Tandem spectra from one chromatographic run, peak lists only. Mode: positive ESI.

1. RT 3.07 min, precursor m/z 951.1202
- strong (>20%): 362.0768	492.1393
- weak (<20%): 344.0663	403.0926	456.1198	474.1295

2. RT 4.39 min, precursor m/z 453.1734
- strong (>20%): 203.0524
- weak (<20%): 82.1104	135.0084	149.1768	165.0366	171.1172	189.1276	207.1385	208.8201	248.2665	409.1816	423.1679

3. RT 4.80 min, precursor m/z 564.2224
- strong (>20%): 198.0217	270.0794
- weak (<20%): 115.0862	116.0707	160.0058	252.0696	384.1600

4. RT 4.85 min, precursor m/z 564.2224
- strong (>20%): 198.0217	270.0792
- weak (<20%): 115.0863	133.0970	160.0060	252.0686	384.1590	402.1686

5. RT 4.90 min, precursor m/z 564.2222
- strong (>20%): 198.0217	270.0790
- weak (<20%): 157.9463	212.7529	252.0685	384.1617	386.6511

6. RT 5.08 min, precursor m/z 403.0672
- strong (>20%): 241.0139
- weak (<20%): 168.0236	195.0082

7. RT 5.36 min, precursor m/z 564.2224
- strong (>20%): 198.0215	270.0791
- weak (<20%): 115.0858	133.0969	252.0686	384.1584	402.1701	484.5752

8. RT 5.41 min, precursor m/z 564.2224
- strong (>20%): 198.0220	270.0794
- weak (<20%): 115.0865	133.0970	160.0061	252.0690	384.1601	402.1693

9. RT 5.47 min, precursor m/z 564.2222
- strong (>20%): 198.0218	270.0797
- weak (<20%): 115.0862	133.0968	160.0061	252.0687	384.1602	402.1705

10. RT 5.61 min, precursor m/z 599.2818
- strong (>20%): 188.0701
- weak (<20%): 133.1007	146.0595	179.1065	197.1168	205.0965	215.1279	301.6943

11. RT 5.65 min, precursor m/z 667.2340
- strong (>20%): 188.0704
- weak (<20%): 146.0598	205.0970

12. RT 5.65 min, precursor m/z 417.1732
- strong (>20%): 237.1095	255.0652	399.1633
- weak (<20%): 191.1035	203.0517	255.1195

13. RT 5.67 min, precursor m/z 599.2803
- strong (>20%): 188.0701
- weak (<20%): 133.1014	197.1173	205.0966	215.1283	278.0332	427.7852	459.2491

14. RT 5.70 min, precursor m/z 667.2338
- strong (>20%): 173.5109	188.0705
- weak (<20%): 146.0598	205.0970

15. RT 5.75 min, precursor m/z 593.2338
- strong (>20%): 188.0705	269.0811
- weak (<20%): 146.0598	155.0700	205.0972	227.0912

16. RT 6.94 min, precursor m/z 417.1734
- strong (>20%): 237.1093	255.0650
- weak (<20%): 149.1890	159.8724	185.0425	205.8686	237.1322	255.1175	341.1194	343.0687	399.1628

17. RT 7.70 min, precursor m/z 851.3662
- strong (>20%): 203.0525	393.1894	437.1798
- weak (<20%): 173.1328	437.2400

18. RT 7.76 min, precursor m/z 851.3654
- strong (>20%): 203.0524	393.1889	437.1794
- weak (<20%): 173.1323

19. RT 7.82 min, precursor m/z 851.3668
- strong (>20%): 203.0524	393.1881	437.1780
- weak (<20%): 173.1324	191.1429

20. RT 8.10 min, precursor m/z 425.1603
- strong (>20%): 160.0753
- weak (<20%): 118.0654	132.0442	132.0802	178.0862	202.0789	212.7684

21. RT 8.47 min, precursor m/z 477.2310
- strong (>20%): 477.2340
- weak (<20%): 110.0896	120.0490	331.1733

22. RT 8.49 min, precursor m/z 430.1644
- strong (>20%): 160.0061	198.0219
- weak (<20%): 98.0596	182.0270	214.0529	252.0694	269.0804

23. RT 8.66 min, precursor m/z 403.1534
- strong (>20%): 160.0060	198.0218
- weak (<20%): 180.0111	182.0267	214.0531	252.0689	270.0795

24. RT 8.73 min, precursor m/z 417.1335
- strong (>20%): 160.0061	198.0216	255.0647
- weak (<20%): 167.0702	173.0596	214.0529	252.0692

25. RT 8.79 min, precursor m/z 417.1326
- strong (>20%): 160.0060	198.0217	255.0653
- weak (<20%): 180.0112	214.0532	252.0690

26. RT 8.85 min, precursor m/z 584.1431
- strong (>20%): 254.0480
- weak (<20%): 121.0475	153.0176	177.1541	208.0432	209.0266	342.8983	348.2963

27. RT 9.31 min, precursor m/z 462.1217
- strong (>20%): 313.0705	343.0813	353.1021	367.0818
- weak (<20%): 207.1121	209.0263	301.0708	325.0712	339.0852	379.0820	381.0970	391.0824	409.0932	427.1028

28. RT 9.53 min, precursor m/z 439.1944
- strong (>20%): 439.1943
- weak (<20%): 188.0710	277.1425	336.7253	407.9974

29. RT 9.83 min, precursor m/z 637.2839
- strong (>20%): 347.0948
- weak (<20%): 266.9550	269.0803	285.0941	327.1747	345.0808	481.9952	637.2809

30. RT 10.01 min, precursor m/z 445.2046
- strong (>20%): 445.2048
- weak (<20%): 82.9498	246.2035	283.0960	300.1388	370.7951	423.8609

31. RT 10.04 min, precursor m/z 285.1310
- strong (>20%): 285.1308
- weak (<20%): 157.1008	199.0935	201.0371	227.1064	242.0572	243.1368	267.0660	270.0523

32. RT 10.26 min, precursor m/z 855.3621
- strong (>20%): 293.1355	397.1470
- weak (<20%): 249.1457	311.1456	353.1568	437.2150	481.2041

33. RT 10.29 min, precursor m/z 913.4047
- strong (>20%): 397.1465	477.2452	539.2455
- weak (<20%): 293.1358	353.1559	395.1980	539.1531

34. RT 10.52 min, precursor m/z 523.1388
- strong (>20%): 269.0807	383.0910	398.1144
- weak (<20%): 255.0649	523.1367

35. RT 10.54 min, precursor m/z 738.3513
- strong (>20%): 576.2986
- weak (<20%): 540.2770	558.2881

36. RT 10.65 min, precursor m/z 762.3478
- strong (>20%): 242.1205	344.1398	350.2144	453.2413
- weak (<20%): 133.1009	224.1100	231.0424	275.1995	299.1403	324.1962	333.1875	345.1465	407.2341	525.2614

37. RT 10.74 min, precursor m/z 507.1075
- strong (>20%): 507.1077
- weak (<20%): 224.7533	227.1086	381.7233

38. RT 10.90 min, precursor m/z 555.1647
- strong (>20%): 255.0653	269.0809	295.0966	398.1147
- weak (<20%): 121.0283	281.0810	283.0601	299.0551	383.0914	415.1173

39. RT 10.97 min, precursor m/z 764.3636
- strong (>20%): 242.1209	344.1402	352.2306	455.2575
- weak (<20%): 231.0432	277.2163	295.2265	326.2159	335.2037	345.1475	409.2534	527.2783

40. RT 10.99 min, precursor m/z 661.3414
- strong (>20%): 499.2883
- weak (<20%): 207.0651	243.2103	244.1115	284.7224	383.1554

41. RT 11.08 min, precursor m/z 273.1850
- strong (>20%): 176.1433
- weak (<20%): 202.1589	204.1748

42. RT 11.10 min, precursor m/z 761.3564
- strong (>20%): 345.0792	347.0949	599.3045
- weak (<20%): 283.0780	285.0940	287.0737	537.2992

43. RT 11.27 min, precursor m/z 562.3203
- strong (>20%): 562.3204
- weak (<20%): 266.0031	308.0114	354.4340	526.3017	544.3110

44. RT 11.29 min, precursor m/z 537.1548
- strong (>20%): 269.0809	383.0914	398.1149
- weak (<20%): 124.9965	137.0591	140.0514	359.0863	367.7276	379.0663	417.0974	530.1657

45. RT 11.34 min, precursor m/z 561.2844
- strong (>20%): 526.2972	544.3098
- weak (<20%): 210.8895	320.0621	354.0275	385.9333	500.3159	515.9242

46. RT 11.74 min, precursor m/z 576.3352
- strong (>20%): 576.3364
- weak (<20%): 411.1188	514.3303	522.3091	540.3136	558.3243

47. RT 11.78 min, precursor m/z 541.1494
- strong (>20%): 217.1221	255.0652	269.0809	281.0809	383.0914	384.0992
- weak (<20%): 121.0278	127.0392	297.1115	329.9808	337.4147	401.1023	405.1019	523.1339

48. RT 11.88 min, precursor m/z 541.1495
- strong (>20%): 121.0281	255.0650	295.0965
- weak (<20%): 155.0103	269.0805	415.1175	421.1272	523.1386

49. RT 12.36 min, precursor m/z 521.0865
- strong (>20%): 401.0657
- weak (<20%): 81.0155	204.9830	249.9235	303.0693	337.0622	373.0718	388.7929

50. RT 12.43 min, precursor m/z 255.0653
- strong (>20%): 255.0649
- weak (<20%): 148.5135	148.5239	173.5117

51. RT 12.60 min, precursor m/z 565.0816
- strong (>20%): 383.0473
- weak (<20%): 340.0045

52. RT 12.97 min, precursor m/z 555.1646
- strong (>20%): 121.0279	269.0808	295.0968
- weak (<20%): 415.1179	537.1528

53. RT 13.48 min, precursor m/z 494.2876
- strong (>20%): 304.2634	322.2741
- weak (<20%): 173.0201	238.0796

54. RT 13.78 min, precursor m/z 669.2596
- strong (>20%): 113.0592	204.9999
- weak (<20%): 92.0631	118.9858	178.9846	231.0155	275.0420	290.8078	369.7501	487.5039

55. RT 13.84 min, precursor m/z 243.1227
- strong (>20%): 113.0593	173.5150
- weak (<20%): 110.2734	125.3770	162.3585	168.8120	173.4967

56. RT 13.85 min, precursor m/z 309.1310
- strong (>20%): 179.1062	309.1309
- weak (<20%): 143.0467	263.2031

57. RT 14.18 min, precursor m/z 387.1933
- strong (>20%): 175.0154	275.0687	331.1316
- weak (<20%): 83.0488	101.0593	227.0469	231.0784

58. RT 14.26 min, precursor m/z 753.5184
- strong (>20%): 376.2593	377.2626	378.2651	379.2679
- weak (<20%): 303.1890

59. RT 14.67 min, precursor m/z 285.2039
- strong (>20%): 115.9644	147.9332	151.1775	210.8832	228.8942	233.8996	238.8785	242.0563	267.0658	270.0525
- weak (<20%): 88.1224	95.0020	103.9323

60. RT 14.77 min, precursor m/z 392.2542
- strong (>20%): 376.2598
- weak (<20%): 155.0097	251.1761	293.1850	302.1855	316.9640	349.1430

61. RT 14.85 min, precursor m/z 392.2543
- strong (>20%): 155.0103	376.2596
- weak (<20%): 98.9839	279.2679	302.1880	358.2567

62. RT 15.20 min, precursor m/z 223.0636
- strong (>20%): 173.5019	173.5200
- weak (<20%): 87.6455	107.0849	211.9451

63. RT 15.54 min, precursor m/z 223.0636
- strong (>20%): 93.0697	116.0997	196.9120	209.0117

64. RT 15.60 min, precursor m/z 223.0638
- strong (>20%): 173.5074
- weak (<20%): 86.1692	96.5659	187.4463

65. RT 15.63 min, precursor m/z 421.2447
- strong (>20%): 291.1941	376.2599
- weak (<20%): 149.0227	150.0263	151.0279	207.1360	235.1189	236.1268	253.1284	375.2533

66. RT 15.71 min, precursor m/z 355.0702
- strong (>20%): 91.0568	268.9782	285.0096
- weak (<20%): 266.9997	303.0200

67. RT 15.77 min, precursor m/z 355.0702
- strong (>20%): 91.0568	268.9783	285.0097
- weak (<20%): 303.0206

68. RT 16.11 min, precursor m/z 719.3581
- strong (>20%): 337.0230	393.0858	525.1793	581.2422
- weak (<20%): 83.0600	239.0470	469.1177	637.3055

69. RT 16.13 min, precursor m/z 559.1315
- strong (>20%): 559.1317
- weak (<20%): 83.8700	97.9925	486.4303

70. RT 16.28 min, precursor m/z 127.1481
- strong (>20%): 111.0912
- weak (<20%): 86.0595	98.0712	110.0706

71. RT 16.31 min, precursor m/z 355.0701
- strong (>20%): 91.0569	268.9780	285.0095
- weak (<20%): 97.1011	266.9991	303.0199	308.8992

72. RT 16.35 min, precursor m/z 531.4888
- strong (>20%): 123.1163	392.3527	458.4000	531.4885
- weak (<20%): 92.9309	230.9324

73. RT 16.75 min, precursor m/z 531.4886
- strong (>20%): 123.1163	392.3523	458.3996	531.4874
- weak (<20%): 88.9873	192.0763	199.7964	375.4419	473.4648

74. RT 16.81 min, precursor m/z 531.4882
- strong (>20%): 123.1164	392.3525	458.3997	531.4883
- weak (<20%): 183.1940	194.9698	430.4004

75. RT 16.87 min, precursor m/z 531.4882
- strong (>20%): 123.1163	392.3524	458.3996	531.4881
- weak (<20%): 363.7197

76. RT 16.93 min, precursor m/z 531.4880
- strong (>20%): 123.1162	392.3520	458.3996	531.4875
- weak (<20%): 230.7340	313.8930

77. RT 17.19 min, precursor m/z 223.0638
- strong (>20%): 141.8661	174.0786	193.7966	207.8222

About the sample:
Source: Sorghum bicolor
Instrument: Orbitrap Fusion
Run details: method: HSS T3 reversed-phase LC, positive ESI, Orbitrap Fusion; material: root; strain: accession PI56
Dataset: Sorghum Root Metabolomics
